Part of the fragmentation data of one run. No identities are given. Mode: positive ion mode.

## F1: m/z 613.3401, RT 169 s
613.342 : 100
611.304 : 12
581.427 : 10
506.811 : 9
554.509 : 9
331.958 : 8
244.111 : 8
520.841 : 8
268.924 : 8
448.853 : 8
287.013 : 8
494.076 : 8
517.033 : 8
117.055 : 7
349.961 : 7
448.977 : 7
527.234 : 7
534.523 : 7

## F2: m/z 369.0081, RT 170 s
247.928 : 100
349.001 : 52
358.009 : 48
318.006 : 44
309.128 : 40
359.006 : 33
263.941 : 32
204.946 : 28
352.027 : 28
181.044 : 27
198.011 : 27
360.023 : 26
308.994 : 25
348.001 : 25
235.956 : 24
260.049 : 24
353.338 : 23
126.002 : 22

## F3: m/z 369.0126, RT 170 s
349.004 : 100
348.006 : 91
358.007 : 72
276.990 : 53
267.939 : 46
360.012 : 46
329.002 : 38
243.133 : 37
297.994 : 37
353.950 : 37
340.733 : 35
363.228 : 33
348.667 : 30
287.940 : 28
147.114 : 27
351.961 : 26
347.923 : 25
364.773 : 25

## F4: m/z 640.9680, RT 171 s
602.022 : 100
539.997 : 29
603.022 : 23
348.976 : 16
393.962 : 13
498.002 : 13
542.014 : 13
288.924 : 11
309.945 : 11
459.985 : 11
535.962 : 11
252.931 : 11
207.957 : 10
536.368 : 10
247.932 : 10
620.999 : 10
307.964 : 9
185.966 : 9

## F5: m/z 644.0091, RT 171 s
644.012 : 100
640.999 : 19
602.025 : 19
641.508 : 6
603.021 : 2
601.956 : 2
202.086 : 2
570.956 : 2
218.869 : 1
520.022 : 1
252.220 : 1
457.987 : 1
540.007 : 1
596.812 : 1
597.961 : 1
637.952 : 1
641.192 : 1
183.951 : 1

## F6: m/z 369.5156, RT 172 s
247.930 : 100
358.005 : 87
348.998 : 83
287.936 : 57
339.002 : 50
112.924 : 49
241.944 : 49
348.700 : 47
353.961 : 44
203.177 : 41
248.927 : 40
348.968 : 38
339.996 : 37
251.925 : 36
313.950 : 36
328.061 : 36
286.987 : 34
318.986 : 33

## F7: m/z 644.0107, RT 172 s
644.010 : 100
641.005 : 24
602.025 : 17
641.504 : 9
622.028 : 5
603.009 : 4
642.002 : 3
182.967 : 2
641.234 : 2
456.988 : 2
539.994 : 2
555.448 : 2
640.778 : 2
518.024 : 2
621.006 : 2
462.497 : 2
269.937 : 2
282.918 : 2

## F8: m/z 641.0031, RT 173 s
641.005 : 100
602.028 : 74
562.014 : 16
540.013 : 11
332.955 : 11
637.990 : 9
208.962 : 8
542.002 : 8
435.973 : 7
269.930 : 7
595.199 : 7
617.967 : 7
544.022 : 6
477.334 : 6
622.026 : 6
521.986 : 6
144.102 : 6
289.942 : 6

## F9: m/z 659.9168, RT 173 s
657.362 : 100
641.006 : 57
602.031 : 53
658.360 : 47
582.010 : 16
603.042 : 12
353.813 : 12
409.010 : 12
517.989 : 12
477.976 : 11
282.928 : 10
316.160 : 10
602.899 : 10
627.907 : 10
631.786 : 10
272.109 : 9
599.607 : 9
641.141 : 9

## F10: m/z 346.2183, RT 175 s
346.220 : 100
121.100 : 13
287.149 : 10
322.144 : 9
278.891 : 9
329.113 : 8
276.905 : 7
288.053 : 7
139.107 : 7
322.195 : 7
217.032 : 6
250.948 : 6
268.964 : 6
289.115 : 6
303.164 : 6
313.940 : 6
85.028 : 6
204.127 : 6

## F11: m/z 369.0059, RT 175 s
297.989 : 100
247.932 : 61
358.013 : 57
122.904 : 51
307.949 : 51
167.007 : 48
271.927 : 47
243.940 : 45
302.686 : 44
245.934 : 43
308.987 : 40
360.266 : 39
247.903 : 36
329.983 : 36
350.012 : 36
332.226 : 35
349.000 : 34
253.107 : 33

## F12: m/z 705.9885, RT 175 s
644.012 : 100
622.030 : 27
645.024 : 26
602.032 : 18
615.488 : 11
398.022 : 11
393.427 : 11
336.906 : 10
640.393 : 10
657.971 : 9
115.027 : 9
248.905 : 9
279.287 : 9
634.927 : 8
245.041 : 8
603.026 : 8
250.918 : 8
562.926 : 8

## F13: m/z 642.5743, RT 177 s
640.998 : 100
602.018 : 33
622.016 : 18
637.972 : 16
517.998 : 11
542.011 : 11
341.069 : 10
561.480 : 9
245.940 : 9
562.021 : 9
548.576 : 8
409.042 : 8
343.897 : 8
595.530 : 8
559.273 : 7
601.948 : 7
398.008 : 7
603.007 : 7

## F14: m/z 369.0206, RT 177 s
339.007 : 100
360.007 : 100
120.976 : 96
339.218 : 71
265.938 : 68
359.240 : 65
355.948 : 63
307.948 : 62
246.919 : 60
338.727 : 54
343.066 : 54
316.955 : 53
229.918 : 51
271.924 : 51
321.300 : 50
327.997 : 49
276.985 : 47
349.002 : 47

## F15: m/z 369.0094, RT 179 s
348.999 : 100
358.005 : 88
247.932 : 80
337.998 : 69
317.989 : 56
178.997 : 46
267.954 : 45
367.164 : 45
298.710 : 37
333.944 : 35
257.071 : 34
198.912 : 33
222.952 : 33
299.028 : 30
337.964 : 30
348.685 : 29
357.847 : 29
338.730 : 28

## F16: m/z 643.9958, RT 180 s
641.005 : 100
602.024 : 64
641.508 : 19
582.027 : 13
622.026 : 10
248.916 : 9
562.018 : 9
641.967 : 9
541.010 : 8
125.054 : 8
437.983 : 8
300.831 : 7
617.962 : 7
214.023 : 7
393.967 : 7
556.924 : 7
522.006 : 7
577.943 : 7

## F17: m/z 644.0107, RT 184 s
644.012 : 100
641.006 : 34
602.022 : 18
641.513 : 12
582.017 : 6
622.022 : 3
603.022 : 3
642.001 : 3
395.196 : 2
641.274 : 2
553.454 : 2
278.961 : 2
333.958 : 2
241.990 : 2
601.887 : 2
633.693 : 2
642.393 : 2
408.715 : 2

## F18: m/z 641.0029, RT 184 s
641.003 : 100
602.026 : 82
622.041 : 18
540.008 : 18
518.011 : 15
603.023 : 12
371.971 : 11
582.003 : 10
617.961 : 10
451.151 : 10
562.011 : 9
637.693 : 9
435.197 : 8
477.054 : 8
319.001 : 8
519.989 : 8
638.772 : 8
395.003 : 7

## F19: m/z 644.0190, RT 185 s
644.014 : 100
641.002 : 30
602.021 : 19
603.024 : 8
604.016 : 6
641.365 : 6
641.501 : 5
597.971 : 4
622.033 : 4
460.981 : 4
355.088 : 3
637.960 : 3
641.542 : 3
518.004 : 3
640.672 : 3
272.943 : 3
292.945 : 3
641.677 : 3

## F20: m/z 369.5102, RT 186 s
348.002 : 100
360.011 : 53
349.005 : 48
358.008 : 42
251.926 : 34
245.930 : 32
270.917 : 31
254.919 : 30
339.300 : 30
307.000 : 29
348.733 : 29
243.936 : 27
352.413 : 26
247.925 : 25
320.946 : 25
347.335 : 24
254.044 : 23
298.008 : 23

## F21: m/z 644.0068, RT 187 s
644.011 : 100
641.003 : 31
602.025 : 24
641.503 : 9
622.031 : 5
393.974 : 4
642.006 : 3
540.003 : 3
603.027 : 3
601.965 : 3
630.243 : 2
332.938 : 2
641.171 : 2
631.011 : 2
247.935 : 2
277.996 : 2
312.999 : 2
270.001 : 2

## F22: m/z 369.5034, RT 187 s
349.008 : 100
247.929 : 49
348.003 : 47
254.928 : 34
313.942 : 26
76.974 : 24
360.240 : 23
289.937 : 20
296.954 : 20
237.152 : 19
280.319 : 19
367.015 : 19
331.021 : 17
342.872 : 17
221.982 : 17
217.983 : 16
221.041 : 16
223.130 : 16

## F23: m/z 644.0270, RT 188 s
641.003 : 100
602.026 : 55
247.930 : 13
641.497 : 13
642.015 : 13
617.971 : 10
125.994 : 9
455.986 : 9
582.016 : 9
630.716 : 9
642.313 : 9
311.813 : 9
517.998 : 9
589.777 : 9
620.216 : 9
122.993 : 9
562.004 : 9
641.749 : 8

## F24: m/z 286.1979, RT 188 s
286.198 : 100
85.030 : 23
227.126 : 6
113.059 : 5
208.034 : 3
247.015 : 3
85.097 : 3
171.017 : 3
186.022 : 3
267.913 : 3
280.929 : 2
201.009 : 2
236.958 : 2
169.097 : 2
262.135 : 2
148.895 : 2
183.170 : 2
187.025 : 2

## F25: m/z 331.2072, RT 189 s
331.211 : 100
329.136 : 11
281.062 : 10
247.093 : 10
254.204 : 10
253.951 : 9
259.023 : 9
164.849 : 8
180.983 : 8
329.199 : 8
250.942 : 7
242.936 : 6
288.949 : 6
311.286 : 6
303.048 : 6
147.011 : 5
159.008 : 5
253.187 : 5

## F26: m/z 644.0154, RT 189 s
644.011 : 100
641.004 : 31
602.023 : 16
641.509 : 11
518.003 : 4
641.996 : 3
522.007 : 3
622.027 : 3
603.051 : 3
582.008 : 2
224.957 : 2
561.638 : 2
569.061 : 2
337.109 : 2
639.984 : 2
389.225 : 2
520.018 : 2
640.911 : 2

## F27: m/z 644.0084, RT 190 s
644.009 : 100
641.004 : 27
602.021 : 12
641.502 : 9
582.024 : 2
212.980 : 2
598.936 : 1
562.014 : 1
338.004 : 1
603.025 : 1
186.970 : 1
399.011 : 1
399.975 : 1
418.513 : 1
450.272 : 1
170.969 : 1
537.992 : 1
612.106 : 1

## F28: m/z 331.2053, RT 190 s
331.206 : 100
149.059 : 24
329.199 : 13
264.874 : 12
144.982 : 11
257.900 : 9
301.088 : 9
237.023 : 8
178.882 : 7
230.968 : 7
204.912 : 7
224.153 : 7
142.092 : 7
96.079 : 6
123.054 : 6
276.098 : 6
329.152 : 6
309.089 : 6

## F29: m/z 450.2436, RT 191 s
450.239 : 100
447.227 : 17
427.457 : 13
420.482 : 13
134.064 : 12
359.252 : 12
210.125 : 11
403.475 : 11
441.793 : 11
108.058 : 10
326.088 : 10
135.995 : 10
403.690 : 10
248.145 : 9
341.240 : 9
382.012 : 9
166.090 : 9
411.233 : 9

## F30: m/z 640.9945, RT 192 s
602.021 : 100
518.003 : 21
582.016 : 18
562.011 : 15
603.031 : 14
496.986 : 9
478.021 : 9
453.992 : 8
437.467 : 8
521.993 : 8
615.991 : 8
384.049 : 8
633.000 : 8
454.992 : 7
355.834 : 7
137.062 : 6
191.956 : 6
370.949 : 6

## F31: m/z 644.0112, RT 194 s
644.013 : 100
640.999 : 23
602.022 : 17
641.498 : 5
603.017 : 4
413.160 : 4
353.962 : 3
582.018 : 3
457.984 : 3
622.033 : 3
361.072 : 3
632.458 : 3
323.666 : 3
512.167 : 3
641.990 : 3
162.915 : 3
562.021 : 3
601.865 : 3

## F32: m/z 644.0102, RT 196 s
644.010 : 100
641.003 : 29
641.507 : 9
602.023 : 7
642.005 : 2
603.021 : 2

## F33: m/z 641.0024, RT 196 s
641.004 : 100
602.024 : 59
601.943 : 22
582.022 : 21
540.010 : 19
501.998 : 16
288.927 : 15
246.922 : 14
247.932 : 13
332.941 : 12
622.028 : 12
342.158 : 11
435.983 : 11
495.088 : 11
455.997 : 11
418.073 : 11
372.064 : 10
419.125 : 10

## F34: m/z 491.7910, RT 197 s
469.760 : 100
350.926 : 80
247.061 : 76
166.092 : 72
442.009 : 72
308.168 : 70
439.973 : 70
450.273 : 70
483.776 : 70
262.977 : 67
164.098 : 65
190.085 : 61
399.015 : 61
84.086 : 59
315.225 : 59
430.746 : 59
306.072 : 57
421.406 : 57

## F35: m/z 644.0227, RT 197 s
641.006 : 100
602.027 : 31
641.995 : 13
641.522 : 13
353.956 : 10
252.925 : 9
619.961 : 9
622.033 : 8
517.994 : 8
542.001 : 8
512.926 : 7
518.976 : 7
539.995 : 7
308.988 : 7
577.950 : 7
307.925 : 7
627.832 : 7
413.963 : 7

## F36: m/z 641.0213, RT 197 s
602.019 : 100
373.959 : 30
582.026 : 29
603.015 : 23
542.001 : 22
540.013 : 20
617.947 : 20
562.021 : 19
456.004 : 17
557.955 : 16
380.068 : 16
311.169 : 15
573.525 : 15
285.085 : 14
304.897 : 14
185.947 : 13
518.004 : 13
582.081 : 13

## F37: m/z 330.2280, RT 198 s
330.223 : 100
109.101 : 50
127.109 : 34
235.081 : 14
122.986 : 12
143.959 : 11
149.054 : 11
325.260 : 10
272.085 : 10
254.932 : 9
142.948 : 9
149.009 : 9
95.068 : 8
303.028 : 8
315.971 : 8
144.088 : 8
263.011 : 8
302.131 : 8

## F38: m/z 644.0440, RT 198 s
641.005 : 100
602.023 : 40
582.021 : 13
641.512 : 11
603.025 : 9
637.973 : 8
487.128 : 6
417.944 : 5
641.213 : 5
237.027 : 5
509.958 : 5
268.921 : 5
607.968 : 5
171.048 : 4
304.889 : 4
435.973 : 4
242.931 : 4
195.069 : 4

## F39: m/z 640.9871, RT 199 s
602.028 : 100
582.013 : 29
622.031 : 28
518.000 : 25
311.949 : 22
603.022 : 22
603.047 : 21
510.882 : 16
246.921 : 15
285.056 : 15
620.878 : 14
327.986 : 13
339.404 : 13
485.080 : 13
312.002 : 13
617.251 : 13
399.139 : 12
340.088 : 12

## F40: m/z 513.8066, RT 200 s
144.073 : 100
133.082 : 62
218.111 : 49
89.058 : 45
336.946 : 44
161.137 : 42
505.807 : 42
466.051 : 41
324.158 : 40
366.137 : 40
288.961 : 37
469.521 : 37
186.077 : 33
506.296 : 32
314.038 : 31
488.832 : 31
391.145 : 29
399.892 : 29

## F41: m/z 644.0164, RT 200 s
644.011 : 100
641.002 : 27
602.022 : 13
641.503 : 10
622.040 : 3
601.975 : 2
254.920 : 2
539.997 : 2
529.221 : 2
640.923 : 2
605.015 : 2
517.889 : 1
624.318 : 1
627.519 : 1
499.154 : 1
593.859 : 1
329.951 : 1
582.007 : 1

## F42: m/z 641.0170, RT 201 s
602.024 : 100
582.019 : 33
540.010 : 19
245.906 : 19
601.903 : 16
542.025 : 16
224.938 : 13
269.933 : 13
455.979 : 13
578.727 : 13
307.976 : 11
417.031 : 11
556.103 : 11
559.965 : 10
580.976 : 10
637.981 : 10
397.977 : 10
125.994 : 10

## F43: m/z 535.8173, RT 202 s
210.117 : 100
177.105 : 90
133.084 : 88
142.079 : 71
436.953 : 67
476.037 : 65
228.162 : 62
333.002 : 62
430.908 : 62
188.104 : 60
263.006 : 60
434.923 : 56
489.328 : 56
399.735 : 54
443.438 : 54
475.569 : 54
478.680 : 54
527.705 : 54

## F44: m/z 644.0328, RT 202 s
641.014 : 100
602.023 : 66
517.997 : 23
637.973 : 18
641.495 : 17
603.013 : 16
412.986 : 14
311.947 : 14
542.008 : 13
622.004 : 12
582.020 : 12
456.848 : 11
247.937 : 10
642.010 : 10
156.989 : 9
225.983 : 9
254.927 : 9
435.986 : 9

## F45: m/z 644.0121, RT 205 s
644.011 : 100
641.002 : 40
602.021 : 29
641.503 : 13
582.023 : 7
641.994 : 7
622.028 : 6
562.016 : 5
640.864 : 5
288.926 : 4
393.975 : 4
637.966 : 4
637.996 : 4
639.983 : 4
185.945 : 4
603.018 : 4
582.937 : 4
610.077 : 3

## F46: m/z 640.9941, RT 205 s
641.002 : 100
602.025 : 55
622.021 : 11
371.958 : 11
523.008 : 9
243.912 : 8
332.075 : 7
597.199 : 7
540.001 : 7
164.927 : 7
413.947 : 6
357.049 : 6
404.377 : 5
463.170 : 5
639.404 : 5
381.317 : 5
562.011 : 5
621.649 : 5

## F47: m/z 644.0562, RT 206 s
641.003 : 100
602.021 : 43
641.504 : 20
518.009 : 19
641.224 : 16
603.017 : 14
641.733 : 14
312.085 : 13
540.008 : 13
268.922 : 12
528.857 : 12
630.989 : 12
125.987 : 12
373.954 : 12
290.931 : 11
200.966 : 11
352.946 : 11
423.904 : 11

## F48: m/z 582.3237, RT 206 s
582.322 : 100
558.016 : 15
133.087 : 14
580.340 : 12
519.598 : 9
359.252 : 8
413.477 : 8
232.126 : 7
173.117 : 7
337.059 : 6
337.660 : 6
506.611 : 6
480.737 : 6
486.366 : 6
571.834 : 6
579.871 : 6
294.844 : 6
391.433 : 6

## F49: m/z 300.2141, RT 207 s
300.214 : 100
83.087 : 12
215.060 : 9
241.142 : 9
244.987 : 9
241.117 : 8
87.034 : 7
147.119 : 7
245.065 : 7
85.030 : 7
119.080 : 7
216.041 : 7
294.010 : 6
86.034 : 6
210.912 : 6
252.941 : 6
184.030 : 6
243.153 : 6

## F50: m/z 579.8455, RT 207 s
411.721 : 100
435.912 : 97
207.051 : 94
247.064 : 92
133.070 : 89
462.262 : 89
155.963 : 83
244.131 : 83
537.779 : 83
571.166 : 81
155.081 : 78
215.114 : 78
313.090 : 78
501.995 : 78
571.344 : 78
477.882 : 75
578.081 : 75
133.088 : 72

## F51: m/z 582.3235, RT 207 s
582.328 : 100
133.089 : 25
571.831 : 24
580.335 : 22
558.014 : 21
579.852 : 20
166.085 : 17
579.313 : 17
89.064 : 17
141.024 : 14
155.995 : 14
572.359 : 13
386.046 : 13
353.219 : 12
267.935 : 12
496.972 : 12
276.157 : 11
378.093 : 11

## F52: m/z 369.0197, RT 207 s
349.001 : 100
247.930 : 98
369.015 : 62
308.979 : 59
317.996 : 56
347.011 : 52
185.949 : 49
353.963 : 46
360.008 : 46
229.941 : 45
348.654 : 43
338.330 : 41
358.006 : 41
210.910 : 40
285.952 : 40
327.045 : 39
301.145 : 38
328.000 : 38

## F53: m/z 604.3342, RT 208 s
604.340 : 100
601.328 : 12
601.845 : 11
133.086 : 10
593.343 : 9
602.363 : 7
437.528 : 6
440.124 : 6
424.104 : 5
477.921 : 5
89.062 : 5
210.110 : 5
188.100 : 4
594.362 : 4
84.962 : 4
495.054 : 4
86.095 : 4
532.069 : 4

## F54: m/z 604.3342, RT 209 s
604.335 : 100
144.072 : 18
89.062 : 13
575.358 : 12
453.509 : 12
290.879 : 10
531.637 : 9
258.983 : 9
575.066 : 9
369.013 : 8
380.889 : 8
322.091 : 8
513.959 : 8
602.301 : 8
420.975 : 7
508.560 : 7
166.090 : 7
484.791 : 7

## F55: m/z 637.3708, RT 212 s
602.017 : 100
133.085 : 40
177.112 : 39
232.130 : 35
89.058 : 32
637.368 : 31
601.972 : 30
124.079 : 28
382.062 : 24
562.022 : 24
290.010 : 23
540.010 : 23
586.218 : 22
102.070 : 21
258.003 : 21
634.955 : 21
188.087 : 21
193.945 : 20

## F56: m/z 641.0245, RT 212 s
602.027 : 100
144.077 : 24
637.986 : 24
500.000 : 22
133.086 : 21
278.902 : 19
188.106 : 18
89.059 : 18
288.928 : 17
480.314 : 16
571.134 : 16
588.987 : 16
167.083 : 13
301.960 : 13
310.944 : 12
603.034 : 12
637.654 : 12
361.937 : 12

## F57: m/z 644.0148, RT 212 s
644.012 : 100
602.022 : 27
641.000 : 23
641.504 : 14
582.012 : 8
227.990 : 5
637.977 : 5
482.000 : 4
641.215 : 4
456.001 : 4
540.007 : 4
141.005 : 4
306.153 : 3
407.925 : 3
520.010 : 3
638.340 : 3
633.474 : 3
166.067 : 3

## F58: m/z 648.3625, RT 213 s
648.364 : 100
645.012 : 24
645.881 : 20
637.379 : 15
646.023 : 14
646.374 : 10
600.946 : 10
613.034 : 9
293.082 : 8
590.058 : 8
422.421 : 8
645.544 : 7
646.330 : 7
473.557 : 7
504.183 : 7
517.749 : 7
89.057 : 7
215.181 : 7

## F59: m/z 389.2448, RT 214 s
389.249 : 100
387.234 : 14
369.021 : 11
360.008 : 10
243.937 : 8
226.939 : 7
349.000 : 7
380.915 : 7
358.012 : 7
346.991 : 7
328.147 : 6
307.994 : 6
344.006 : 6
377.999 : 6
172.945 : 5
273.022 : 5
352.036 : 5
365.707 : 5

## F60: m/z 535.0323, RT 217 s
535.035 : 100
302.983 : 60
188.068 : 24
347.970 : 23
348.973 : 21
303.995 : 21
346.969 : 14
371.971 : 14
349.973 : 12
201.960 : 11
300.994 : 11
144.082 : 11
183.937 : 11
415.933 : 10
219.100 : 10
251.017 : 10
374.143 : 10
332.842 : 9

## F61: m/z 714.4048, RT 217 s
714.403 : 100
622.017 : 30
711.920 : 22
712.410 : 21
551.010 : 16
711.955 : 15
243.122 : 13
393.449 : 11
560.003 : 11
625.695 : 11
672.832 : 11
345.120 : 11
639.940 : 11
210.117 : 10
352.919 : 10
330.991 : 10
349.159 : 10
465.819 : 10

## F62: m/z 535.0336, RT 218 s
535.032 : 100
302.987 : 55
348.974 : 34
188.075 : 16
201.961 : 10
183.950 : 9
533.032 : 6
301.978 : 6
349.978 : 5
311.971 : 5
144.084 : 5
293.956 : 5
278.987 : 4
366.994 : 4
303.991 : 4
320.996 : 4
318.997 : 4
365.977 : 4

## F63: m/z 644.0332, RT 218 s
641.006 : 100
602.032 : 88
640.934 : 22
622.008 : 21
518.005 : 19
540.020 : 18
455.979 : 17
601.886 : 17
237.032 : 16
359.020 : 16
248.914 : 15
603.006 : 15
641.261 : 15
355.950 : 14
386.230 : 14
468.982 : 14
500.803 : 14
637.265 : 14

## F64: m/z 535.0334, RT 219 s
535.034 : 100
302.985 : 39
188.070 : 27
348.975 : 27
183.951 : 17
201.960 : 10
301.980 : 8
304.975 : 7
303.993 : 6
313.966 : 5
350.971 : 5
469.011 : 5
234.974 : 5
300.991 : 4
376.717 : 4
533.034 : 4
347.954 : 4
490.989 : 4

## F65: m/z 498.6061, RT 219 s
498.608 : 100
496.600 : 48
496.938 : 31
481.931 : 12
277.087 : 10
144.077 : 10
177.116 : 9
188.108 : 9
313.284 : 9
170.952 : 9
271.052 : 9
366.387 : 9
496.734 : 9
402.964 : 8
440.491 : 8
161.060 : 8
240.111 : 8
277.755 : 8

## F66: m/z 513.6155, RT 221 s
513.622 : 100
511.281 : 39
166.084 : 17
493.937 : 12
511.604 : 12
188.097 : 12
446.929 : 11
419.207 : 10
117.992 : 9
511.943 : 9
174.014 : 9
254.133 : 9
102.068 : 8
287.177 : 8
511.992 : 8
89.062 : 8
133.080 : 8
210.106 : 8

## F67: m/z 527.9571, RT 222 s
527.957 : 100
526.293 : 22
525.954 : 15
232.126 : 9
348.156 : 8
254.769 : 8
437.895 : 7
250.979 : 7
502.922 : 7
520.981 : 7
272.953 : 6
269.991 : 6
374.894 : 6
89.061 : 6
487.949 : 6
516.589 : 6
338.990 : 6
411.974 : 6

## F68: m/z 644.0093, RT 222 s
644.012 : 100
641.010 : 31
602.025 : 17
582.012 : 10
641.508 : 8
642.002 : 5
622.038 : 4
455.991 : 3
309.941 : 3
628.341 : 3
550.066 : 3
623.018 : 3
574.976 : 3
641.234 : 3
393.980 : 3
541.998 : 3
444.992 : 2
518.593 : 2

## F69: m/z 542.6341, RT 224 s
542.636 : 100
540.633 : 26
540.964 : 20
133.088 : 17
200.045 : 11
406.425 : 10
89.064 : 10
276.154 : 9
412.278 : 9
540.278 : 9
337.261 : 9
489.247 : 9
536.963 : 9
177.113 : 8
159.116 : 7
169.104 : 7
324.971 : 7
520.764 : 7

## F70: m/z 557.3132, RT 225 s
133.086 : 100
555.636 : 89
232.122 : 70
89.058 : 63
177.107 : 54
555.304 : 47
550.324 : 27
213.789 : 25
221.092 : 25
150.009 : 23
188.097 : 23
210.113 : 22
309.169 : 21
549.973 : 21
161.131 : 20
480.874 : 20
102.069 : 20
164.101 : 20

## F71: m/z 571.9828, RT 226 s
571.981 : 100
570.307 : 25
569.975 : 25
166.089 : 16
133.084 : 13
177.109 : 10
443.288 : 10
419.235 : 10
221.132 : 9
111.042 : 9
254.145 : 9
564.670 : 9
131.074 : 9
201.132 : 9
294.825 : 9
411.223 : 9
551.865 : 9
563.315 : 9

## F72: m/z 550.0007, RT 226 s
133.086 : 100
102.068 : 45
177.110 : 37
89.063 : 35
155.096 : 33
124.082 : 19
199.122 : 19
146.091 : 17
221.134 : 16
168.105 : 14
117.088 : 14
133.060 : 12
265.164 : 9
289.132 : 9
164.103 : 9
296.957 : 9
166.089 : 8
282.868 : 8

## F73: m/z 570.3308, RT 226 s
232.131 : 100
528.522 : 60
568.321 : 55
189.171 : 53
433.707 : 49
564.653 : 49
516.300 : 47
199.122 : 46
168.109 : 42
565.001 : 40
321.014 : 38
380.052 : 38
557.435 : 38
246.968 : 37
548.925 : 37
485.011 : 36
233.790 : 35
241.942 : 35

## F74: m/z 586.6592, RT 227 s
586.658 : 100
558.019 : 32
585.008 : 25
573.820 : 17
309.182 : 14
204.970 : 13
219.015 : 13
89.060 : 13
584.644 : 13
133.079 : 12
265.152 : 11
559.013 : 11
575.643 : 11
205.980 : 11
166.089 : 11
352.891 : 11
132.996 : 10
321.162 : 10

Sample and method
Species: Homo sapiens
Instrument: impact
Study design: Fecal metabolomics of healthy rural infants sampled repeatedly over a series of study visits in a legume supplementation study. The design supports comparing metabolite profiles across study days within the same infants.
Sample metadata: clinical group: healthy; time: day 24; extract: ethanol-water (9:1); material: feces; method: C18 reverse phase, ESI positive, Maxis Impact HD
Study: Malawi Legume Study
Tags: Stool, metabolomics
